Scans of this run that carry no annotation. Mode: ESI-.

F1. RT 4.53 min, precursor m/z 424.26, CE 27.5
128.05=26
295.26=77
296.31=15
355.17=14
379.24=8
380.26=25
381.32=7
405.58=19
406.24=100
407.21=26

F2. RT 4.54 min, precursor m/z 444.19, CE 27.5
127.99=28
146.04=44
225.06=10
271.23=24
314.18=24
315.23=22
400.26=75
401.35=33
426.20=100
427.23=22

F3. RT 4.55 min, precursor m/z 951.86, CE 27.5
930.07=100
936.85=2

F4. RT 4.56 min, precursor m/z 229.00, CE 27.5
124.82=7
167.03=10
169.10=18
183.15=52
184.76=100
188.84=78
209.71=9
211.08=60
212.04=9
229.08=17

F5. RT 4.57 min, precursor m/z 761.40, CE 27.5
743.87=100

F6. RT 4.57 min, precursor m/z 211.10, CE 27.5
153.95=100
167.08=46

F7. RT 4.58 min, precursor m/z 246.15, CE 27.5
133.00=24
147.04=5
160.04=4
175.05=4
182.23=4
202.02=8
203.06=6
206.97=26
218.05=100
219.05=16

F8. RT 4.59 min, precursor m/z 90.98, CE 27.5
58.94=5
70.92=9
88.91=3
90.90=100

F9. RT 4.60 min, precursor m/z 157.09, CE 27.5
113.07=1
139.04=1
157.01=100

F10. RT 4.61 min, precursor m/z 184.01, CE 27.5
88.85=72
100.88=15
139.00=100
139.91=12
141.06=20
143.03=17
152.05=12
153.04=17
164.96=67
166.04=11

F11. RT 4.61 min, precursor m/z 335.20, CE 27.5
152.95=6
187.14=14
257.16=10
273.18=31
275.20=39
290.27=10
294.80=100
299.06=9
316.30=9
317.35=25

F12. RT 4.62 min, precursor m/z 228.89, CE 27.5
114.88=7
141.18=4
166.25=5
167.08=8
183.26=17
184.88=64
188.94=100
209.91=4
211.20=29
229.15=11

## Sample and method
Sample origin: Rattus norvegicus
Acquired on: Thermo Q Exactive Orbitrap
Study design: Study of cerebral metabolite pools in rat brain after acute cocaine injection and after withdrawal following repeated cocaine, compared with controls.
Material: brain tissue
Method: negative mode, reversed phase C18-PFP
This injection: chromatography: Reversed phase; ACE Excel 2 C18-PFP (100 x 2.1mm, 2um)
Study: Cocaine administration and withdrawal
Repository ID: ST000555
